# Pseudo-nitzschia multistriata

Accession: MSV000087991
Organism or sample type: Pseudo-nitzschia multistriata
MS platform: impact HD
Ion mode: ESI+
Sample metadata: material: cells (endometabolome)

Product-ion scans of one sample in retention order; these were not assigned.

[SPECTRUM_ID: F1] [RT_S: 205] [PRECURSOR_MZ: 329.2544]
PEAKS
mass=327.3680 height=100
mass=135.0812 height=66
mass=121.0636 height=61
mass=219.1863 height=44
mass=81.0245 height=36
mass=149.0995 height=35
mass=326.3647 height=34
mass=93.0260 height=33
mass=98.9419 height=32
mass=107.0454 height=29
mass=95.0428 height=28
mass=83.0402 height=24
mass=237.2008 height=22
mass=97.0585 height=21

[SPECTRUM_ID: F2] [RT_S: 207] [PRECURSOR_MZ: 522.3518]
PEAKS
mass=184.0452 height=100
mass=104.0660 height=22
mass=522.3521 height=12
mass=124.9625 height=6
mass=185.0484 height=6
mass=86.0518 height=5
mass=504.3423 height=4
mass=339.2755 height=3
mass=258.0902 height=2

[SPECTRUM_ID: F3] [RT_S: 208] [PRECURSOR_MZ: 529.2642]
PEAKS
mass=285.2251 height=100
mass=211.1809 height=61
mass=286.2289 height=19
mass=95.0426 height=11
mass=303.2367 height=10
mass=212.1843 height=10
mass=109.0611 height=9
mass=229.1930 height=9
mass=123.0794 height=8
mass=85.0562 height=6
mass=137.0976 height=6
mass=193.1692 height=4
mass=190.9737 height=4
mass=97.0589 height=4

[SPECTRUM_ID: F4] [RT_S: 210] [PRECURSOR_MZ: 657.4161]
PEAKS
mass=149.0627 height=100
mass=109.0609 height=94
mass=655.2759 height=48
mass=215.1191 height=41
mass=563.2280 height=27
mass=623.2501 height=25
mass=279.1568 height=23
mass=147.0472 height=22
mass=145.0671 height=21
mass=184.0453 height=20
mass=121.0637 height=19
mass=161.0648 height=19
mass=159.0488 height=18
mass=225.1044 height=18

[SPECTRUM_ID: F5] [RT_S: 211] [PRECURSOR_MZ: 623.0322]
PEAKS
mass=623.0313 height=100
mass=540.0024 height=80
mass=477.9837 height=30
mass=558.0145 height=27
mass=475.9874 height=18
mass=393.9610 height=16
mass=455.9799 height=15
mass=413.9675 height=13
mass=331.9391 height=10
mass=541.0057 height=9
mass=415.9629 height=9
mass=351.9463 height=7
mass=457.9785 height=5
mass=289.9261 height=5

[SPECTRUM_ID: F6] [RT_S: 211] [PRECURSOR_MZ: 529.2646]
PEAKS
mass=285.2249 height=100
mass=211.1806 height=61
mass=286.2287 height=16
mass=95.0427 height=11
mass=212.1851 height=10
mass=229.1936 height=10
mass=109.0612 height=8
mass=303.2371 height=8
mass=247.2051 height=5
mass=123.0794 height=5
mass=85.0571 height=5
mass=137.0973 height=4
mass=190.9749 height=4
mass=71.0374 height=3

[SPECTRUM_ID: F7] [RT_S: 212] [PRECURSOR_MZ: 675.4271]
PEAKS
mass=149.0630 height=100
mass=641.2617 height=84
mass=109.0612 height=82
mass=613.2662 height=42
mass=642.2646 height=35
mass=581.2384 height=30
mass=184.0452 height=26
mass=404.1881 height=24
mass=197.1050 height=23
mass=492.2086 height=22
mass=215.1181 height=21
mass=135.0450 height=20
mass=145.0679 height=20
mass=673.2886 height=19

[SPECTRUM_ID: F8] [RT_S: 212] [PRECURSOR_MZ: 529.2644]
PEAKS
mass=285.2253 height=100
mass=211.1810 height=63
mass=286.2284 height=18
mass=95.0433 height=14
mass=212.1839 height=12
mass=303.2380 height=10
mass=229.1933 height=9
mass=109.0613 height=9
mass=123.0793 height=9
mass=85.0569 height=8
mass=137.0969 height=7
mass=247.2059 height=5
mass=190.9736 height=5
mass=193.1681 height=5

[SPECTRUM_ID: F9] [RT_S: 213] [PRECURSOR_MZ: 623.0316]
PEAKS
mass=623.0325 height=100
mass=540.0029 height=84
mass=477.9843 height=30
mass=558.0139 height=27
mass=475.9878 height=17
mass=393.9605 height=16
mass=455.9807 height=15
mass=413.9690 height=12
mass=541.0049 height=11
mass=415.9629 height=9
mass=331.9395 height=8
mass=351.9475 height=6
mass=593.2366 height=5
mass=457.9762 height=4

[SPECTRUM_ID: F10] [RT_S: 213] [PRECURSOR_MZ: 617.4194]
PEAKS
mass=540.0034 height=100
mass=575.2279 height=98
mass=543.1988 height=84
mass=558.0127 height=39
mass=576.2287 height=35
mass=477.9824 height=35
mass=544.2039 height=31
mass=601.2078 height=30
mass=560.2023 height=25
mass=475.9876 height=25
mass=542.1912 height=23
mass=455.9775 height=23
mass=393.9618 height=21
mass=415.9633 height=17

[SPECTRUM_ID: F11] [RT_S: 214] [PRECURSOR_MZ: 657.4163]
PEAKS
mass=601.2293 height=100
mass=629.2251 height=40
mass=602.2328 height=30
mass=555.1870 height=25
mass=109.0607 height=18
mass=525.2109 height=18
mass=655.2785 height=17
mass=149.0627 height=15
mass=574.2405 height=14
mass=547.2325 height=11
mass=623.2549 height=10
mass=513.1711 height=7
mass=556.1899 height=7
mass=568.2637 height=7

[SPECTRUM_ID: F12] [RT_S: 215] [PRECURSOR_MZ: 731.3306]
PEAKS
mass=635.2505 height=100
mass=580.2659 height=65
mass=667.2771 height=55
mass=636.2535 height=51
mass=184.0457 height=38
mass=731.3307 height=26
mass=668.2816 height=24
mass=581.2687 height=24
mass=579.2585 height=18
mass=699.3017 height=17
mass=607.2541 height=16
mass=548.2377 height=16
mass=637.2570 height=15
mass=603.2210 height=13

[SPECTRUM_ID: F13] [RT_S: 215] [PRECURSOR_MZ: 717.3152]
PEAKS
mass=184.0456 height=100
mass=580.2634 height=49
mass=685.2880 height=47
mass=547.4689 height=41
mass=683.2716 height=32
mass=251.1442 height=23
mass=686.2883 height=23
mass=687.2698 height=22
mass=653.2592 height=20
mass=669.2589 height=20
mass=581.2618 height=19
mass=565.2397 height=18
mass=635.2488 height=17
mass=715.4170 height=16

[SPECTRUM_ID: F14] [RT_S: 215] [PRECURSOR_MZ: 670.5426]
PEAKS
mass=380.3420 height=100
mass=184.0455 height=81
mass=670.5428 height=41
mass=381.3444 height=28
mass=641.2617 height=17
mass=626.5159 height=14
mass=149.0630 height=11
mass=637.2646 height=9
mass=613.2661 height=8
mass=109.0613 height=8
mass=581.2384 height=7
mass=362.3297 height=7
mass=652.5308 height=6
mass=627.5169 height=5

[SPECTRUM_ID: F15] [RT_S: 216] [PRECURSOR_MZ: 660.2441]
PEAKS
mass=601.2292 height=100
mass=602.2316 height=52
mass=525.2100 height=27
mass=555.1859 height=25
mass=603.2301 height=24
mass=526.2127 height=13
mass=556.1881 height=12
mass=513.1728 height=12
mass=527.1971 height=10
mass=184.0451 height=8
mass=586.2056 height=7
mass=604.2308 height=6
mass=629.2233 height=6
mass=514.1760 height=6

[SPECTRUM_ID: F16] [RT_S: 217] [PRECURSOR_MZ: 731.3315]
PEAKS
mass=635.2510 height=100
mass=184.0455 height=69
mass=636.2558 height=41
mass=580.2659 height=39
mass=667.2773 height=35
mass=607.2573 height=18
mass=575.2276 height=18
mass=668.2819 height=16
mass=581.2679 height=15
mass=516.2108 height=14
mass=579.2614 height=12
mass=548.2383 height=12
mass=637.2589 height=11
mass=699.3082 height=11

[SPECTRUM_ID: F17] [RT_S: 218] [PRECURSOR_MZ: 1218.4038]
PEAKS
mass=549.1750 height=100
mass=550.1779 height=51
mass=609.1989 height=49
mass=591.1886 height=35
mass=610.2018 height=28
mass=532.1721 height=25
mass=551.1780 height=23
mass=533.1761 height=21
mass=609.2708 height=21
mass=592.1909 height=20
mass=627.2076 height=16
mass=567.1875 height=14
mass=611.1989 height=11
mass=534.1770 height=11

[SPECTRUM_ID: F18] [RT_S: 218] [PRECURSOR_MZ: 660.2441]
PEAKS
mass=601.2292 height=100
mass=557.2365 height=52
mass=602.2318 height=51
mass=109.0613 height=38
mass=149.0637 height=37
mass=558.2400 height=29
mass=525.2100 height=27
mass=603.2328 height=25
mass=526.2103 height=19
mass=215.1181 height=14
mass=559.2375 height=13
mass=657.4203 height=11
mass=137.0616 height=10
mass=145.0682 height=10

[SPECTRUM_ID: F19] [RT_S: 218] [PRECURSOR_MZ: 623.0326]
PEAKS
mass=623.0315 height=100
mass=540.0031 height=93
mass=477.9828 height=33
mass=558.0139 height=29
mass=475.9893 height=18
mass=455.9808 height=17
mass=393.9609 height=16
mass=415.9628 height=12
mass=413.9688 height=11
mass=541.0065 height=11
mass=331.9395 height=10
mass=351.9474 height=7
mass=607.2529 height=6
mass=289.9264 height=5

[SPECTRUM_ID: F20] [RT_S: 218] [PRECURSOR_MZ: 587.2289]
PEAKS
mass=587.2281 height=100
mass=511.2086 height=17
mass=483.2119 height=14
mass=543.2372 height=13
mass=527.2033 height=13
mass=484.2165 height=9
mass=528.2054 height=7
mass=512.2119 height=7
mass=544.2386 height=7
mass=455.2166 height=7
mass=177.0981 height=6
mass=482.2045 height=5
mass=567.2605 height=5
mass=456.2211 height=4

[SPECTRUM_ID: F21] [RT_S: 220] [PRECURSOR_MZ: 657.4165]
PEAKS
mass=655.3137 height=100
mass=607.2548 height=41
mass=109.0611 height=20
mass=608.2570 height=17
mass=293.1115 height=16
mass=587.2291 height=15
mass=149.0636 height=15
mass=609.2676 height=12
mass=623.2559 height=11
mass=595.2896 height=11
mass=592.2295 height=8
mass=311.1254 height=8
mass=215.1196 height=8
mass=577.2051 height=7

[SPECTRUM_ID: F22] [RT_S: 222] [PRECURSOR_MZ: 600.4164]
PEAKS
mass=597.2621 height=100
mass=598.2676 height=34
mass=157.0694 height=30
mass=145.0673 height=25
mass=249.1418 height=24
mass=537.2393 height=24
mass=503.2393 height=23
mass=197.1052 height=23
mass=195.0909 height=22
mass=133.0652 height=22
mass=261.1434 height=21
mass=181.0950 height=21
mass=275.1606 height=20
mass=221.1078 height=20

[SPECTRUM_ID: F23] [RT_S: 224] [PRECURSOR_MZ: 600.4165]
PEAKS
mass=539.2271 height=100
mass=540.2280 height=44
mass=571.2549 height=18
mass=499.2097 height=13
mass=521.2156 height=13
mass=495.2343 height=10
mass=597.2595 height=10
mass=184.0460 height=10
mass=511.2234 height=10
mass=119.0473 height=9
mass=477.2205 height=9
mass=543.1989 height=9
mass=498.2067 height=8
mass=572.2518 height=8

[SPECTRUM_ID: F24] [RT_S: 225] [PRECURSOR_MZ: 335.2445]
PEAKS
mass=151.0789 height=100
mass=335.2447 height=54
mass=135.0450 height=17
mass=303.2156 height=12
mass=152.0824 height=12
mass=109.0611 height=9
mass=123.0430 height=7
mass=137.0614 height=7
mass=95.0430 height=7
mass=149.0628 height=7
mass=149.0986 height=6
mass=133.0654 height=6
mass=107.0448 height=6
mass=109.0252 height=6

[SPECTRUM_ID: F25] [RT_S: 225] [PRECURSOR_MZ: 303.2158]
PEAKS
mass=133.0650 height=100
mass=119.0480 height=77
mass=107.0445 height=77
mass=91.0104 height=74
mass=131.0487 height=73
mass=147.0833 height=69
mass=161.1025 height=68
mass=105.0281 height=63
mass=145.0671 height=62
mass=121.0634 height=50
mass=93.0260 height=49
mass=303.2154 height=44
mass=95.0426 height=36
mass=109.0603 height=35

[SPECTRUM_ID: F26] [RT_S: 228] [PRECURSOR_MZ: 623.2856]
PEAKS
mass=540.0034 height=100
mass=477.9844 height=41
mass=558.0126 height=29
mass=623.2863 height=25
mass=475.9892 height=22
mass=393.9613 height=18
mass=455.9805 height=17
mass=415.9634 height=16
mass=413.9673 height=13
mass=561.2485 height=13
mass=541.0048 height=12
mass=351.9482 height=8
mass=331.9407 height=8
mass=289.9262 height=7

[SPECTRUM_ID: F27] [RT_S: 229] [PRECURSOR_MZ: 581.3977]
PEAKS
mass=109.0611 height=100
mass=147.0476 height=42
mass=157.0692 height=35
mass=197.1060 height=35
mass=145.0677 height=31
mass=149.0630 height=29
mass=209.1068 height=27
mass=119.0466 height=24
mass=169.0715 height=23
mass=215.1188 height=23
mass=135.0453 height=22
mass=161.0640 height=22
mass=133.0665 height=21
mass=171.0861 height=21

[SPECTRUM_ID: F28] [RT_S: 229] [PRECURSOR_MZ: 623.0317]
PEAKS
mass=623.0327 height=100
mass=540.0027 height=84
mass=558.0154 height=30
mass=477.9835 height=29
mass=536.2390 height=21
mass=393.9607 height=17
mass=475.9900 height=17
mass=455.9807 height=15
mass=581.2736 height=15
mass=415.9629 height=13
mass=621.2677 height=11
mass=413.9688 height=10
mass=541.0045 height=10
mass=491.2049 height=10

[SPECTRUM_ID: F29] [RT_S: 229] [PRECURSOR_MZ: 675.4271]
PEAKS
mass=109.0609 height=100
mass=149.0629 height=96
mass=184.0448 height=67
mass=213.1015 height=49
mass=173.0666 height=44
mass=189.1001 height=37
mass=615.2459 height=34
mass=179.0768 height=32
mass=159.0486 height=31
mass=157.0688 height=30
mass=161.0650 height=28
mass=595.3810 height=26
mass=137.0635 height=26
mass=135.0455 height=25

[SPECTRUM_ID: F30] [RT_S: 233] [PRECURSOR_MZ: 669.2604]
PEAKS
mass=667.3146 height=100
mass=637.2624 height=80
mass=607.2601 height=54
mass=587.2291 height=44
mass=635.2508 height=39
mass=638.2684 height=34
mass=623.2872 height=33
mass=565.2824 height=30
mass=619.2571 height=26
mass=639.2843 height=26
mass=591.2579 height=25
mass=551.2598 height=25
mass=550.2541 height=23
mass=608.2614 height=23

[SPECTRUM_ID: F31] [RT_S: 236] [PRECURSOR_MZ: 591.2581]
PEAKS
mass=533.2508 height=100
mass=591.2582 height=43
mass=534.2540 height=32
mass=589.2426 height=14
mass=460.2185 height=11
mass=505.2185 height=11
mass=461.2253 height=10
mass=565.2768 height=7
mass=564.2343 height=6
mass=531.2349 height=6
mass=532.2412 height=5
mass=447.2101 height=5
mass=487.2429 height=5
mass=492.2462 height=4

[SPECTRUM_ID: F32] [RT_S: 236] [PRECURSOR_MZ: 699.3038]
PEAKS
mass=635.2493 height=100
mass=636.2534 height=46
mass=575.2241 height=26
mass=516.2108 height=25
mass=669.2906 height=22
mass=607.2517 height=21
mass=576.2324 height=17
mass=517.2156 height=17
mass=515.2030 height=16
mass=609.2680 height=15
mass=670.3005 height=14
mass=580.2653 height=14
mass=550.2544 height=13
mass=608.2576 height=13

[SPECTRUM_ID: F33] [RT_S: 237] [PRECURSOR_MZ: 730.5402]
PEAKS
mass=184.0450 height=100
mass=699.3065 height=11
mass=671.3062 height=4
mass=730.5405 height=4
mass=672.3148 height=4
mass=185.0478 height=4
mass=627.3130 height=4
mass=612.2983 height=4
mass=553.2912 height=3
mass=598.2751 height=3
mass=656.2880 height=3
mass=592.2114 height=2

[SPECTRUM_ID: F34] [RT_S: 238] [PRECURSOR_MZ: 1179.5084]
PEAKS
mass=593.2742 height=100
mass=594.2781 height=32
mass=587.2281 height=26
mass=588.2310 height=15
mass=589.2340 height=7
mass=595.2797 height=6

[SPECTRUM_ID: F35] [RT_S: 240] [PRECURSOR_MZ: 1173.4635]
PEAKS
mass=587.2288 height=100
mass=593.2763 height=54
mass=588.2323 height=34
mass=589.2362 height=8
mass=594.2775 height=6

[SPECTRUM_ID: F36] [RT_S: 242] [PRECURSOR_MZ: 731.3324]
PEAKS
mass=184.0456 height=100
mass=731.3335 height=51
mass=699.3065 height=42
mass=700.3076 height=16
mass=597.2715 height=16
mass=656.2853 height=13
mass=657.2901 height=11
mass=613.3007 height=11
mass=598.2759 height=11
mass=612.2931 height=10
mass=185.0495 height=6
mass=614.3022 height=5
mass=671.3107 height=5
mass=554.2507 height=5

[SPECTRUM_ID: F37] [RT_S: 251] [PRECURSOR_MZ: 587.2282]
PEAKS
mass=587.2270 height=100
mass=511.2085 height=17
mass=483.2123 height=15
mass=527.2045 height=13
mass=543.2375 height=13
mass=484.2174 height=9
mass=544.2379 height=6
mass=528.2074 height=6
mass=512.2112 height=6
mass=455.2173 height=6
mass=482.2046 height=5
mass=500.2147 height=5
mass=456.2198 height=4
mass=481.1948 height=3

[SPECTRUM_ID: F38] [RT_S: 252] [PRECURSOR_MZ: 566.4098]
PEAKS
mass=563.2638 height=100
mass=564.2666 height=88
mass=504.2481 height=39
mass=505.2498 height=26
mass=475.2068 height=23
mass=503.2406 height=17
mass=476.2081 height=13
mass=205.1320 height=10
mass=310.2924 height=10
mass=490.2197 height=10
mass=119.0475 height=10
mass=488.2109 height=9
mass=489.2209 height=8
mass=171.0867 height=8

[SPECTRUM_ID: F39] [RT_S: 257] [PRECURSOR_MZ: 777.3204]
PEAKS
mass=184.0450 height=100
mass=777.3224 height=28
mass=146.9474 height=20
mass=595.4694 height=15
mass=719.4654 height=13
mass=745.2906 height=13
mass=746.2968 height=12
mass=659.2893 height=7
mass=573.4825 height=7
mass=702.2722 height=6
mass=574.4921 height=5
mass=185.0497 height=5
mass=643.2581 height=5
mass=703.2723 height=5

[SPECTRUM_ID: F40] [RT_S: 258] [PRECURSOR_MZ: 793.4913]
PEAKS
mass=793.4916 height=100
mass=184.0459 height=8
mass=194.9765 height=5
mass=791.4781 height=2
mass=613.4245 height=1
mass=607.2996 height=1
mass=608.2946 height=1
mass=133.0504 height=1
mass=619.4730 height=1
mass=396.3357 height=1
mass=491.2571 height=1
mass=186.0497 height=1
mass=89.0156 height=1
mass=791.5447 height=1

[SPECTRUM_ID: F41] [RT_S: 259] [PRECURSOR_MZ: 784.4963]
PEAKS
mass=184.0456 height=100
mass=643.4747 height=28
mass=644.4774 height=14
mass=359.2478 height=9
mass=185.0488 height=9
mass=782.5726 height=5
mass=328.2499 height=5
mass=201.1391 height=4
mass=121.0633 height=4
mass=645.4785 height=4
mass=173.1015 height=4
mass=124.9630 height=3
mass=117.0303 height=3
mass=360.2517 height=3

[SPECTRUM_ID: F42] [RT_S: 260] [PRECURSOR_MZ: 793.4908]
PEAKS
mass=793.4914 height=100
mass=491.2570 height=21
mass=543.2900 height=8
mass=492.2594 height=6
mass=184.0448 height=5
mass=544.2930 height=3
mass=307.2127 height=2
mass=469.2746 height=1
mass=135.0806 height=1
mass=545.2914 height=1
mass=243.0633 height=1
mass=215.1544 height=1
mass=493.2666 height=1
mass=194.9760 height=1

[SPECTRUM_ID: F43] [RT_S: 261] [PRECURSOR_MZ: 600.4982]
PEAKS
mass=600.4977 height=100
mass=336.3121 height=78
mass=109.0607 height=68
mass=122.0588 height=32
mass=402.3628 height=29
mass=430.3594 height=27
mass=95.0065 height=21
mass=150.0581 height=19
mass=446.3932 height=16
mass=337.3156 height=15
mass=582.4855 height=13
mass=137.0607 height=12
mass=247.1486 height=12
mass=265.1610 height=12

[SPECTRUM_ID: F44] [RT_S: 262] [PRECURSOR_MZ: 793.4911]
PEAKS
mass=793.4907 height=100
mass=491.2564 height=21
mass=543.2902 height=7
mass=184.0446 height=7
mass=492.2612 height=6
mass=194.9758 height=4
mass=544.2924 height=3
mass=307.2126 height=2
mass=545.2946 height=1
mass=109.0598 height=1
mass=489.2376 height=1
mass=493.2677 height=1
mass=233.1692 height=1
mass=185.0492 height=1

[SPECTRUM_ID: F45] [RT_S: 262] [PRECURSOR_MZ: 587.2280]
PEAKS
mass=587.2280 height=100
mass=527.2045 height=15
mass=511.2095 height=13
mass=483.2110 height=13
mass=484.2157 height=12
mass=543.2405 height=12
mass=528.2092 height=7
mass=455.2144 height=5
mass=544.2345 height=5
mass=512.2115 height=5
mass=482.2025 height=5
mass=499.2054 height=4
mass=500.2100 height=4
mass=366.3243 height=4

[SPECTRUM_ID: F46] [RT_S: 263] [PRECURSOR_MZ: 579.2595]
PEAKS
mass=579.2628 height=100
mass=503.2395 height=78
mass=535.2688 height=57
mass=577.2785 height=38
mass=504.2453 height=36
mass=536.2698 height=22
mass=420.2257 height=13
mass=183.0877 height=13
mass=492.2102 height=12
mass=119.0488 height=11
mass=207.0881 height=11
mass=209.1062 height=10
mass=235.1285 height=10
mass=505.2560 height=10

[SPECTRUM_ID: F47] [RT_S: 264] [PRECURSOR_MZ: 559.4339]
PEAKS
mass=498.1994 height=100
mass=499.2042 height=34
mass=311.2432 height=30
mass=213.1389 height=17
mass=497.1949 height=12
mass=133.0650 height=12
mass=147.0836 height=12
mass=231.1523 height=11
mass=483.1800 height=8
mass=121.0644 height=7
mass=559.4403 height=7
mass=81.0247 height=6
mass=312.2457 height=6
mass=135.0823 height=6

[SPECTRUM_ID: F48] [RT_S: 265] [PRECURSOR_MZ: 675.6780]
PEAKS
mass=338.3285 height=100
mass=339.3322 height=25
mass=321.3007 height=25
mass=303.2881 height=16
mass=322.3039 height=7
mass=97.0587 height=7
mass=135.0815 height=6
mass=149.0995 height=6
mass=111.0773 height=5
mass=304.2926 height=4
mass=121.0632 height=4
mass=114.0526 height=4
mass=128.0703 height=4
mass=109.0610 height=4

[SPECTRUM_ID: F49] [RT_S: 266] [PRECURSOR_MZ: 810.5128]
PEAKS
mass=669.4894 height=100
mass=184.0455 height=66
mass=670.4921 height=40
mass=385.2648 height=38
mass=671.4972 height=15
mass=354.2674 height=9
mass=145.0670 height=8
mass=147.0837 height=8
mass=386.2647 height=8
mass=119.0476 height=8
mass=131.0492 height=7
mass=105.0287 height=7
mass=143.0520 height=6
mass=354.3271 height=6

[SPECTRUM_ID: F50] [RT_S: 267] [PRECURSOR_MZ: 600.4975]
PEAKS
mass=109.0611 height=100
mass=336.3131 height=69
mass=600.5001 height=65
mass=124.0482 height=43
mass=582.4882 height=36
mass=95.0061 height=33
mass=150.0584 height=27
mass=122.0593 height=27
mass=165.0957 height=23
mass=430.3611 height=22
mass=402.3633 height=21
mass=247.1526 height=20
mass=374.3269 height=18
mass=133.0653 height=18

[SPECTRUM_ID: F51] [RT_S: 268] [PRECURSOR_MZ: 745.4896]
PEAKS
mass=745.4894 height=100
mass=184.0449 height=46
mass=194.9766 height=4
mass=743.4709 height=4
mass=185.0487 height=3
mass=593.2801 height=2
mass=121.0647 height=1
mass=124.9615 height=1
mass=223.0816 height=1
mass=742.5456 height=1
mass=548.4651 height=1
mass=93.0277 height=1
mass=341.1500 height=1
mass=742.4686 height=1

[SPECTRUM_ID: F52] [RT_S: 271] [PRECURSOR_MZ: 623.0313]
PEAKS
mass=623.0322 height=100
mass=540.0037 height=89
mass=477.9843 height=31
mass=558.0137 height=28
mass=475.9873 height=21
mass=393.9604 height=20
mass=455.9806 height=18
mass=413.9691 height=12
mass=415.9644 height=12
mass=331.9407 height=11
mass=541.0027 height=9
mass=351.9453 height=8
mass=457.9800 height=5
mass=545.2487 height=5

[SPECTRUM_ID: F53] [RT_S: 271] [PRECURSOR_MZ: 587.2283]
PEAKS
mass=587.2280 height=100
mass=511.2087 height=15
mass=543.2364 height=13
mass=483.2136 height=13
mass=527.2034 height=11
mass=484.2164 height=8
mass=455.2150 height=7
mass=512.2113 height=6
mass=482.2075 height=5
mass=528.2083 height=5
mass=544.2386 height=5
mass=457.3962 height=4
mass=500.2143 height=4
mass=481.1954 height=4

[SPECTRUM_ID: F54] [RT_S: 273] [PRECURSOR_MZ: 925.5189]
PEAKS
mass=925.5162 height=100
mass=623.2863 height=6
mass=624.2815 height=2
mass=591.2578 height=2
mass=563.2697 height=2
mass=588.2172 height=1
mass=922.0097 height=1
mass=587.2074 height=1
mass=625.2727 height=1
mass=592.2581 height=1
mass=609.2838 height=1
mass=319.2101 height=1
mass=594.2758 height=1
mass=923.5342 height=1

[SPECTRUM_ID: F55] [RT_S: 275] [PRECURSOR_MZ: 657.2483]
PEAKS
mass=654.2832 height=100
mass=655.2839 height=47
mass=594.2592 height=18
mass=593.2697 height=12
mass=607.2856 height=11
mass=639.2393 height=8
mass=595.2609 height=8
mass=552.2134 height=7
mass=592.2640 height=7
mass=579.2140 height=6
mass=653.2809 height=5
mass=533.2513 height=5
mass=607.2119 height=4
mass=640.2446 height=4

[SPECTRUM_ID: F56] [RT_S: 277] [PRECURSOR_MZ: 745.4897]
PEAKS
mass=184.0457 height=100
mass=745.4911 height=42
mass=689.4211 height=8
mass=491.2628 height=7
mass=565.4160 height=7
mass=146.9482 height=6
mass=185.0498 height=6
mass=194.9729 height=5
mass=86.0521 height=4
mass=155.0749 height=3
mass=690.4272 height=3
mass=124.9631 height=3
mass=104.0654 height=3
mass=121.0669 height=3

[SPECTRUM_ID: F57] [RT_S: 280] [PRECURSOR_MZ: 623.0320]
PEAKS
mass=623.0325 height=100
mass=540.0031 height=86
mass=477.9836 height=33
mass=558.0146 height=27
mass=475.9878 height=16
mass=455.9813 height=16
mass=393.9608 height=15
mass=413.9681 height=12
mass=541.0071 height=11
mass=336.3142 height=11
mass=415.9633 height=10
mass=331.9398 height=9
mass=351.9485 height=5
mass=289.9266 height=5

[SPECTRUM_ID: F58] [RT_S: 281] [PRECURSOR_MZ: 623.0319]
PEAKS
mass=623.0325 height=100
mass=540.0024 height=81
mass=477.9832 height=32
mass=558.0143 height=29
mass=475.9879 height=21
mass=393.9614 height=20
mass=455.9807 height=15
mass=413.9684 height=13
mass=336.3132 height=12
mass=415.9642 height=12
mass=541.0065 height=9
mass=331.9413 height=8
mass=351.9471 height=8
mass=457.9774 height=5

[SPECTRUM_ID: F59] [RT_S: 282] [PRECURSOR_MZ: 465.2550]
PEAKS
mass=154.9778 height=100
mass=311.2444 height=60
mass=418.3597 height=32
mass=98.9427 height=25
mass=462.3900 height=25
mass=419.3619 height=22
mass=312.2471 height=16
mass=124.0508 height=16
mass=97.0599 height=13
mass=313.2606 height=11
mass=109.0603 height=10
mass=463.3875 height=10
mass=223.0388 height=9
mass=299.0465 height=9

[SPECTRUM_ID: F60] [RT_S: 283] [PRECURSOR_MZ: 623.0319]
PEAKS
mass=623.0316 height=100
mass=540.0031 height=80
mass=477.9834 height=30
mass=558.0135 height=30
mass=393.9603 height=19
mass=475.9885 height=17
mass=455.9810 height=15
mass=413.9689 height=12
mass=415.9655 height=12
mass=541.0055 height=10
mass=336.3134 height=10
mass=331.9401 height=7
mass=351.9482 height=6
mass=457.9781 height=5
